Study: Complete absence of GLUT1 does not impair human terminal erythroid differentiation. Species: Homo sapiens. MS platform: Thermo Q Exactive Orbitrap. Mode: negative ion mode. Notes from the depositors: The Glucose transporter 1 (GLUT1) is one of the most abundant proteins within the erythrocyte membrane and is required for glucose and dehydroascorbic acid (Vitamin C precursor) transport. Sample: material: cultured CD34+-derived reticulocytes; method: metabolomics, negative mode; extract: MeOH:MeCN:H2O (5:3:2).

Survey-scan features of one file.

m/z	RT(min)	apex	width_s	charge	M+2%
302.8645	4.03	4.3e3	7	-	-
184.9150	4.03	4.2e3	11	-	-
320.9136	4.03	3.7e3	8	-	-
206.9743	4.03	3.5e3	7	-	-
260.8925	4.03	3.3e3	7	-	-
549.9524	4.03	3.2e3	10	-	-
314.8855	4.03	3.2e3	9	-	-
368.8363	4.03	3.0e3	10	-	-
158.9610	4.03	2.9e3	3	-	-
384.8676	4.03	2.7e3	7	-	-
522.8636	4.03	2.7e3	6	-	-
300.8412	4.03	2.7e3	5	-	-
190.9542	4.04	4.4e4	13	-	-
286.9737	4.04	3.9e4	7	-	-
188.9385	4.04	3.4e4	8	-	-
176.9827	4.04	3.2e4	18	-	-
222.9363	4.04	2.7e4	8	-	-
102.9553	4.04	2.4e4	17	-	-
134.9718	4.04	2.2e4	22	-	-
244.9055	4.04	2.2e4	9	-	-
262.9292	4.04	1.9e4	9	-	-
376.9067	4.04	1.9e4	7	-	-
294.9036	4.04	1.6e4	8	-	-
178.9331	4.04	1.5e4	10	-	-
392.9382	4.04	1.3e4	8	-	-
246.8978	4.04	1.1e4	10	-	-
286.8905	4.04	1.1e4	10	-	-
108.0052	4.04	9.2e3	7	-	-
368.8934	4.04	7.1e3	6	-	-
264.9263	4.04	5.5e3	10	-	-
142.9949	4.04	5.4e3	9	-	-
474.9410	4.04	5.1e3	7	-	-
432.8732	4.04	5.0e3	5	-	-
248.8948	4.04	4.3e3	7	-	-
280.8953	4.04	3.9e3	6	-	-
248.9966	4.04	3.6e3	5	-	-
364.9607	4.04	3.6e3	9	-	-
305.0231	4.04	3.5e3	10	-	-
326.9663	4.04	3.5e3	5	-	-
96.9868	4.04	3.2e3	4	-	-
444.8940	4.04	2.9e3	5	-	-
390.8320	4.04	2.7e3	7	-	-
258.9032	4.04	1.9e3	5	-	-
310.9351	4.05	3.5e4	7	-	-
180.9253	4.05	3.0e4	11	-	-
268.9244	4.05	2.6e4	8	-	-
334.8962	4.05	1.9e4	9	-	-
286.9165	4.05	1.5e4	8	-	-
260.9055	4.05	9.7e3	8	-	-
268.9422	4.05	9.3e3	9	-	-
368.9192	4.05	8.9e3	6	-	-
208.9205	4.05	8.7e3	11	-	-
328.9009	4.05	8.7e3	8	-	-
198.9308	4.05	7.6e3	18	-	-
272.9006	4.05	7.3e3	8	-	-
104.9524	4.05	6.7e3	16	-	-
209.0037	4.05	6.6e3	8	-	-
284.8673	4.05	6.2e3	10	-	-
458.9099	4.05	6.1e3	7	-	-
420.9331	4.05	5.4e3	5	-	-
410.9874	4.05	5.3e3	7	-	-
156.9539	4.05	5.0e3	19	-	-
300.9530	4.05	4.8e3	8	-	-
408.9121	4.05	4.7e3	6	-	-
386.9429	4.05	4.3e3	9	-	-
288.9321	4.05	4.1e3	8	-	-
344.8750	4.05	4.0e3	7	-	-
278.9031	4.05	3.8e3	7	-	-
392.8549	4.05	3.7e3	7	-	-
396.9716	4.05	3.5e3	9	-	-
450.9226	4.05	3.4e3	5	-	-
344.9582	4.05	3.4e3	10	-	-
288.9010	4.05	3.3e3	12	-	-
306.9370	4.05	3.2e3	6	-	-
342.8532	4.05	3.1e3	9	-	-
498.8450	4.05	3.1e3	6	-	-
460.9257	4.05	3.0e3	6	-	-
207.9445	4.05	2.9e3	7	-	-
198.9357	4.05	2.7e3	5	-	-
250.1447	4.05	2.1e3	6	-	-
346.9114	4.05	2.1e3	4	-	-
350.9274	4.05	2.0e3	5	-	-
228.9314	4.06	6.9e4	8	-	-
244.9629	4.06	2.0e4	9	-	-
272.9581	4.06	2.0e4	10	-	-
328.9843	4.06	1.8e4	7	-	-
206.8973	4.06	1.7e4	14	-	-
256.9267	4.06	1.7e4	8	-	-
218.9494	4.06	1.4e4	10	-	-
314.9688	4.06	1.4e4	6	-	-
262.9551	4.06	1.2e4	8	-	-
304.9399	4.06	1.2e4	8	-	-
310.8777	4.06	1.1e4	8	-	-
368.9768	4.06	1.1e4	7	-	-
400.8678	4.06	1.1e4	7	-	-
296.9193	4.06	1.1e4	7	-	-
182.9223	4.06	1.0e4	10	-	-
248.9393	4.06	8.2e3	11	-	-
230.9471	4.06	8.1e3	10	-	-
198.9652	4.06	8.1e3	13	-	-
434.9486	4.06	7.9e3	5	-	-
350.8701	4.06	7.8e3	8	-	-
206.9283	4.06	7.4e3	11	-	-
392.8811	4.06	7.3e3	7	-	-
354.9612	4.06	6.7e3	7	-	-
202.9519	4.06	5.6e3	6	-	-
284.8983	4.06	4.7e3	8	-	-
144.9742	4.06	4.6e3	7	-	-
194.9879	4.06	4.6e3	9	-	-
288.8876	4.06	4.5e3	10	-	-
440.8605	4.06	4.2e3	8	-	-
198.9749	4.06	3.7e3	5	-	-
258.9423	4.06	3.6e3	12	-	-
474.8838	4.06	3.5e3	7	-	-
157.0107	4.06	3.4e3	9	-	-
218.8949	4.06	3.3e3	12	-	-
289.9483	4.06	3.3e3	13	-	-
210.9176	4.06	3.1e3	11	-	-
396.8884	4.06	3.0e3	7	-	-
342.9093	4.06	3.0e3	7	-	-
200.8886	4.06	2.9e3	16	-	-
330.9167	4.06	2.8e3	11	-	-
354.8596	4.06	2.8e3	6	-	-
320.9710	4.06	2.7e3	5	-	-
171.0265	4.06	2.7e3	13	-	-
264.9085	4.06	2.6e3	6	-	-
456.8345	4.06	2.5e3	3	-	-
320.8875	4.06	2.5e3	5	-	-
254.9263	4.06	2.3e3	7	-	-
426.8783	4.06	2.3e3	5	-	-
378.8649	4.06	2.1e3	4	-	-
186.9286	4.06	1.7e3	4	-	-
84.9891	4.06	6.1e4	16	-	-
232.9652	4.06	4.6e4	10	-	-
352.9456	4.06	1.8e4	7	-	-
162.9669	4.06	1.7e4	31	-	-
416.8993	4.06	1.1e4	5	-	-
240.9464	4.06	1.1e4	11	-	-
129.9744	4.06	6.9e3	15	-	-
482.8708	4.06	6.6e3	5	-	-
416.8419	4.06	6.3e3	7	-	-
205.9733	4.06	5.2e3	9	-	-
330.8982	4.06	5.1e3	7	-	-
150.9613	4.06	4.9e3	9	-	-
206.9493	4.06	4.9e3	8	-	-
331.0000	4.06	4.3e3	9	-	-
184.9491	4.06	4.1e3	20	-	-
354.9039	4.06	3.8e3	10	-	-
312.8934	4.06	3.2e3	12	-	-
498.9024	4.06	3.2e3	6	-	-
506.8322	4.06	3.0e3	7	-	-
247.9374	4.06	3.0e3	6	-	-
113.9876	4.06	2.9e3	12	-	-
412.9013	4.06	2.5e3	5	-	-
240.8814	4.06	2.3e3	6	-	-
250.9107	4.06	2.0e3	4	-	-
222.9313	4.06	1.9e3	9	-	-
129.0042	4.06	1.9e3	4	-	-
152.9770	4.07	9.3e3	13	-	-
290.9243	4.07	6.2e3	11	-	-
378.9223	4.07	5.6e3	9	-	-
362.8912	4.07	4.9e3	8	-	-
366.8710	4.07	3.5e3	6	-	-
291.0075	4.07	3.4e3	8	-	-
434.8656	4.07	3.1e3	8	-	-
124.0390	4.07	3.0e3	7	-	-
426.9351	4.07	2.9e3	6	-	-
127.0387	4.07	2.8e3	15	-	-
350.9452	4.07	2.5e3	10	-	-
390.9193	4.07	1.9e3	4	-	-
186.9381	4.08	4.3e3	9	-	-
402.8832	4.08	2.8e3	3	-	-
372.9272	4.09	2.9e3	6	-	-
164.9630	4.10	3.7e3	10	-	-
315.8938	4.10	2.1e3	5	-	-
244.8974	4.10	2.0e3	8	-	-
336.8991	4.10	2.0e3	5	-	-
240.9083	4.12	1.6e3	4	-	-
140.9847	4.13	3.1e3	6	-	-
217.8535	4.13	1.8e3	7	-	-
128.9792	4.13	1.6e3	4	-	-
106.0396	4.14	1.3e4	24	-	-
803.1063	4.14	2.4e3	9	-	-
177.8880	4.14	1.6e3	5	-	-
118.9255	4.15	1.1e4	9	-	-
103.0022	4.15	2.1e3	17	-	-
262.8527	4.15	2.1e3	10	-	-
206.9669	4.15	2.0e3	4	-	-
200.9494	4.15	1.9e3	9	-	-
167.0191	4.15	1.7e3	6	-	-
163.0219	4.16	2.0e3	7	-	-
179.9022	4.16	1.9e3	6	-	-
125.0594	4.16	1.7e3	6	-	-
174.9913	4.17	2.0e3	3	-	-
200.1730	4.17	1.9e3	4	-	-
317.8899	4.17	1.6e3	8	-	-
156.9431	4.18	2.1e3	5	-	-
154.9351	4.18	1.8e3	5	-	-
259.8531	4.18	1.7e3	5	-	-
320.8617	4.18	1.4e3	3	-	-
336.8990	4.19	2.2e3	6	-	-
269.2487	4.19	1.8e3	12	-	-
198.9357	4.19	1.7e3	12	-	-
135.0493	4.19	1.6e3	4	-	-
176.8582	4.19	1.5e3	5	-	-
392.8548	4.20	1.9e3	4	-	-
667.1411	4.20	1.8e3	4	-	-
304.9641	4.20	1.3e3	5	-	-
161.9125	4.21	2.2e3	30	-	-
254.8649	4.21	2.1e3	5	-	-
116.9611	4.21	1.9e3	12	-	-
111.0437	4.21	1.7e3	6	-	-
191.1069	4.22	2.0e3	5	-	-
242.8669	4.22	1.7e3	26	-	-
177.8590	4.23	2.8e3	17	-	-
186.0633	4.23	2.6e3	15	-	-
284.8984	4.23	2.2e3	6	-	-
596.1008	4.23	2.1e3	10	-	-
293.1758	4.23	2.0e3	8	-	-
198.8654	4.23	1.9e3	3	-	-
131.0156	4.23	1.6e3	8	-	-
241.1807	4.23	1.4e3	11	-	-
158.8920	4.23	1.2e4	6	-	-
240.0637	4.23	2.4e3	7	-	-
212.8489	4.23	2.3e3	37	-	-
345.0156	4.23	1.4e3	4	-	-
140.9848	4.24	3.0e3	7	-	-
74.9892	4.24	1.7e3	8	-	-
114.9789	4.24	1.7e3	7	-	-
217.0023	4.25	1.5e3	8	-	-
96.9833	4.26	1.5e3	5	-	-
222.9761	4.26	1.4e3	3	-	-
96.9206	4.26	1.4e3	5	-	-
84.9891	4.27	3.7e4	3	-	-
138.0184	4.27	1.1e4	6	-	-
112.0026	4.27	1.9e3	9	-	-
120.8954	4.27	1.6e3	8	-	-
136.9676	4.27	1.3e3	5	-	-
268.8602	4.28	3.2e3	22	-	-
192.9256	4.28	2.8e3	6	-	-
241.0625	4.29	1.6e3	15	-	-
163.0390	4.29	2.4e3	19	-	-
420.9329	4.29	1.4e3	6	-	-
122.0346	4.30	2.0e3	11	-	-
125.0594	4.30	2.0e3	23	-	-
211.1334	4.30	1.3e3	6	-	-
747.1369	4.31	2.1e3	11	-	-
656.1589	4.31	1.9e3	3	-	-
302.9476	4.31	1.7e3	9	-	-
136.0503	4.31	1.5e3	12	-	-
156.9429	4.31	1.3e3	5	-	-
84.9891	4.32	3.2e4	6	-	-
91.0284	4.32	2.6e3	10	-	-
256.8656	4.32	2.3e3	23	-	-
134.0346	4.32	2.1e3	8	-	-
91.0278	4.32	1.7e3	12	-	-
893.1567	4.32	1.5e3	2	-	-
191.1069	4.33	2.0e3	3	-	-
109.0281	4.33	1.7e3	5	-	-
80.9153	4.34	9.9e3	3	-	-
78.9173	4.34	7.8e3	4	-	-
216.0172	4.34	3.3e3	7	-	-
99.0073	4.34	3.1e3	18	-	-
640.1286	4.34	2.0e3	24	-	-
200.1729	4.34	1.9e3	5	-	-
163.0220	4.34	1.8e3	8	-	-
97.0280	4.34	1.8e3	6	-	-
255.1964	4.34	1.7e3	7	-	-
108.0200	4.34	1.4e3	7	-	-
132.0289	4.34	1.3e3	5	-	-
250.1447	4.35	2.1e3	10	-	-
199.0968	4.35	1.9e3	23	-	-
684.1730	4.35	1.8e3	6	-	-
375.2936	4.35	1.6e3	7	-	-
894.1572	4.35	1.4e3	4	-	-
155.0450	4.35	1.4e3	4	-	-
140.9846	4.35	3.2e3	2	-	-
240.0638	4.35	2.5e3	4	-	-
107.0236	4.35	1.5e3	4	-	-
134.9718	4.36	1.5e4	9	-	-
158.8920	4.36	1.2e4	10	-	-
274.8628	4.36	2.9e3	17	-	-
196.9281	4.36	2.3e3	9	-	-
197.9572	4.36	2.1e3	3	-	-
266.9416	4.36	2.0e3	15	-	-
304.9642	4.36	2.0e3	17	-	-
141.0697	4.36	2.0e3	21	-	-
213.0552	4.36	2.0e3	36	-	-
83.0487	4.36	1.9e3	7	-	-
298.0468	4.36	1.8e3	3	-	-
387.0975	4.36	1.6e3	7	-	-
206.8501	4.36	1.5e3	7	-	-
141.0544	4.36	1.4e3	5	-	-
136.8976	4.36	1.3e3	5	-	-
139.0010	4.36	1.3e3	3	-	-
276.8743	4.36	1.3e3	7	-	-
221.9131	4.36	1.3e3	3	-	-
146.0235	4.37	2.1e4	5	1	-
115.0750	4.37	2.1e4	18	-	-
90.0082	4.37	4.3e3	5	-	-
74.9892	4.37	2.0e3	12	-	-
96.9868	4.37	1.5e3	8	-	-
685.1707	4.37	1.4e3	3	-	-
351.2029	4.38	2.5e3	23	-	-
125.0230	4.38	2.2e3	32	-	-
113.0594	4.38	1.9e3	20	-	-
230.0455	4.38	1.8e3	24	-	-
368.9193	4.38	1.7e3	4	-	-
156.9539	4.39	3.5e3	13	-	-
803.1063	4.39	1.9e3	6	-	-
207.9445	4.39	1.9e3	10	-	-
256.9128	4.39	1.8e3	8	-	-
259.8530	4.39	1.5e3	4	-	-
151.0502	4.40	1.7e3	10	-	-
150.0080	4.40	1.6e3	15	-	-
302.9394	4.40	1.6e3	10	-	-
140.0341	4.40	1.6e3	12	-	-
176.8832	4.41	1.5e3	9	-	-
182.8606	4.41	1.3e3	6	-	-
118.9255	4.41	8.7e3	5	-	-
272.8607	4.41	7.2e3	23	-	-
116.0784	4.41	2.2e3	5	-	-
247.1702	4.41	2.1e3	18	-	-
139.0024	4.41	1.8e3	4	-	-
155.0450	4.41	1.7e3	16	-	-
218.9631	4.41	1.4e3	5	-	-
138.0184	4.42	1.1e4	19	-	-
266.8620	4.42	3.7e3	17	-	-
293.1759	4.42	2.8e3	15	-	-
159.9381	4.42	2.4e3	5	-	-
168.9984	4.42	2.3e3	11	-	-
222.9152	4.42	2.3e3	4	-	-
88.0025	4.42	1.6e3	17	-	-
208.0972	4.42	1.6e3	4	-	-
338.9887	4.42	1.5e3	3	-	-
143.0337	4.42	1.5e3	5	-	-
893.1572	4.42	1.4e3	4	-	-
656.1603	4.42	1.3e3	3	-	-
240.0639	4.43	2.6e3	5	-	-
184.9151	4.43	2.0e3	4	-	-
250.1447	4.43	1.5e3	5	-	-
152.0342	4.43	1.4e3	7	-	-
581.1399	4.44	1.8e3	4	-	-
138.9402	4.45	2.2e3	6	-	-
168.9720	4.45	1.8e3	8	-	-
237.0911	4.45	1.7e3	7	-	-
201.0761	4.45	1.5e3	5	-	-
320.8615	4.45	1.4e3	7	-	-
112.0026	4.46	1.9e3	4	-	-
817.1577	4.46	1.8e3	15	-	-
141.0544	4.46	1.8e3	6	-	-
180.8895	4.46	1.5e3	9	-	-
217.8534	4.46	1.5e3	10	-	-
445.0846	4.46	1.4e3	8	-	-
118.9254	4.47	7.5e3	3	-	-
177.9851	4.47	3.2e3	15	-	-
191.1070	4.47	2.1e3	8	-	-
84.9891	4.48	3.0e4	8	-	-
146.0235	4.48	2.2e4	5	-	-
140.9847	4.48	2.7e3	9	-	-
298.0467	4.48	2.3e3	9	-	-
125.0958	4.48	1.9e3	13	-	-
684.1725	4.48	1.7e3	8	-	-
136.9608	4.48	1.6e3	4	-	-
197.9571	4.48	1.5e3	10	-	-
641.1262	4.48	1.5e3	4	-	-
200.8886	4.48	1.4e3	5	-	-
288.8876	4.49	1.7e3	11	-	-
136.0503	4.49	1.7e3	9	-	-
138.0548	4.49	1.3e3	10	-	-
91.0285	4.50	3.0e3	9	-	-
114.0547	4.50	2.0e3	31	-	-
178.8579	4.51	2.6e3	15	-	-
218.8950	4.51	1.7e3	5	-	-
375.2933	4.51	1.5e3	4	-	-
209.8491	4.51	1.4e3	5	-	-
108.0197	4.52	1.5e3	7	-	-
378.9219	4.52	1.4e3	3	-	-
317.8898	4.52	1.6e3	5	-	-
668.1425	4.52	1.5e3	8	-	-
350.8384	4.52	1.5e3	9	-	-
264.9263	4.52	1.4e3	3	-	-
198.9357	4.52	1.3e3	8	-	-
804.1063	4.53	1.6e3	2	-	-
250.1446	4.53	1.4e3	9	-	-
326.8778	4.53	1.4e3	7	-	-
156.9235	4.53	1.4e3	8	-	-
210.8480	4.54	1.9e3	9	-	-
146.9600	4.54	1.8e3	7	-	-
231.0214	4.54	1.6e3	3	-	-
83.0487	4.54	1.5e3	8	-	-
200.1729	4.54	1.4e3	7	-	-
118.9255	4.55	8.5e3	8	-	-
179.8593	4.55	2.1e3	4	-	-
747.1368	4.55	2.0e3	13	-	-
155.9458	4.55	1.9e3	16	-	-
111.0437	4.55	1.7e3	3	-	-
158.9380	4.55	1.5e3	8	-	-
153.0909	4.55	1.4e3	13	-	-
656.1599	4.55	1.3e3	3	-	-
